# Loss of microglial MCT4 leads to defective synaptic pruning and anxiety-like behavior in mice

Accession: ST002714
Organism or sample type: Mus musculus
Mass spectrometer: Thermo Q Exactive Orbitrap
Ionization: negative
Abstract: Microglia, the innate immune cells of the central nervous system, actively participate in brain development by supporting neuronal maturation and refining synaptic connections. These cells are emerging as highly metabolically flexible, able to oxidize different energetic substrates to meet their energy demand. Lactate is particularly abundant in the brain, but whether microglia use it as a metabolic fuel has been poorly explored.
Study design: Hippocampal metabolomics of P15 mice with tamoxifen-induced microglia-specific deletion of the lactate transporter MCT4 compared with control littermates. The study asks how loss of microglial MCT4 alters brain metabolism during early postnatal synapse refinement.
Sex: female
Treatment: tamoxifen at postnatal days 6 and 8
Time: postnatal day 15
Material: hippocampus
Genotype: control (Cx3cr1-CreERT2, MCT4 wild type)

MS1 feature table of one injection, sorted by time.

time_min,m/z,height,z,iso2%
1.49,213.907,1.0e4,-,-
1.49,171.923,5.6e3,-,-
1.49,240.932,4.7e3,-,-
1.49,136.990,4.0e3,-,-
1.49,177.040,3.6e3,-,-
1.50,163.061,4.4e3,-,-
1.50,187.097,4.1e3,-,-
1.51,288.898,6.8e3,-,-
1.52,253.915,9.8e3,-,-
1.52,202.996,4.4e3,-,-
1.52,162.066,3.5e3,-,-
1.53,142.995,3.6e3,-,-
1.54,87.018,2.5e4,-,-
1.54,166.931,7.0e3,-,-
1.54,116.053,4.4e3,-,-
1.54,143.914,3.8e3,-,-
1.55,210.921,4.2e4,-,-
1.55,169.908,4.0e4,-,-
1.55,168.910,3.8e4,-,-
1.55,109.940,1.4e4,-,-
1.55,281.910,1.1e4,-,-
1.55,280.912,8.0e3,-,-
1.55,187.918,8.0e3,-,-
1.55,248.924,6.4e3,-,-
1.55,137.936,5.8e3,-,-
1.55,308.943,4.9e3,-,-
1.55,67.029,4.5e3,-,-
1.55,185.081,3.7e3,-,-
1.55,193.962,7.2e4,-,-
1.55,211.918,2.9e4,-,-
1.55,93.945,1.4e4,-,-
1.55,170.905,1.3e4,-,-
1.55,239.899,9.8e3,-,-
1.55,150.953,8.3e3,-,-
1.55,309.941,5.4e3,-,-
1.55,190.858,3.9e3,-,-
1.56,229.929,2.7e4,-,-
1.56,178.984,7.5e3,-,-
1.56,233.867,6.4e3,-,-
1.57,135.956,4.2e4,-,-
1.57,272.938,1.2e4,-,-
1.57,295.926,9.5e3,-,-
1.57,127.013,4.7e3,-,-
1.57,244.982,4.6e3,-,-
1.57,116.923,3.9e3,-,-
1.57,223.117,3.7e3,-,-
1.57,138.018,3.2e3,-,-
1.58,176.933,1.0e4,-,-
1.59,215.913,2.4e4,-,-
1.59,211.904,7.2e3,-,-
1.59,217.011,7.1e3,-,-
1.59,96.055,5.1e3,-,-
1.60,85.003,5.3e4,-,-
1.60,151.951,3.1e4,-,-
1.60,153.913,2.9e4,-,-
1.60,212.916,2.0e4,-,-
1.60,294.928,6.9e3,-,-
1.60,264.893,4.2e3,-,-
1.61,213.934,7.0e3,-,-
1.61,351.952,6.1e3,-,-
1.61,215.009,5.2e3,-,-
1.62,370.922,7.4e3,-,-
1.62,218.982,4.8e3,-,-
1.62,192.964,6.4e4,-,-
1.62,91.930,4.2e4,-,-
1.62,270.942,2.8e4,-,-
1.62,106.917,1.0e4,-,-
1.62,162.917,6.9e3,-,-
1.62,252.917,6.2e3,-,-
1.62,202.996,6.0e3,-,-
1.62,213.185,5.4e3,-,-
1.63,256.927,2.5e4,-,-
1.63,197.903,2.3e4,-,-
1.63,242.911,1.5e4,-,-
1.63,161.979,1.3e4,-,-
1.63,199.918,1.0e4,-,-
1.63,184.895,5.4e3,-,-
1.63,300.880,5.2e3,-,-
1.63,211.928,4.9e3,-,-
1.63,188.979,4.8e3,-,-
1.64,257.924,8.8e4,-,-
1.64,132.943,3.3e4,-,-
1.64,179.946,2.3e4,-,-
1.64,323.920,1.4e4,-,-
1.64,304.950,1.4e4,-,-
1.64,187.097,1.3e4,-,-
1.64,322.923,1.2e4,-,-
1.64,290.935,1.1e4,-,-
1.64,237.972,7.7e3,-,-
1.64,212.937,6.6e3,-,-
1.64,267.894,6.0e3,-,-
1.64,208.945,6.0e3,-,-
1.64,339.927,5.9e3,-,-
1.64,216.994,5.8e3,-,-
1.64,175.963,5.5e3,-,-
1.64,265.891,4.8e3,-,-
1.64,202.979,4.8e3,-,-
1.65,106.927,5.5e4,-,-
1.65,196.905,2.9e4,-,-
1.65,107.925,2.6e4,-,-
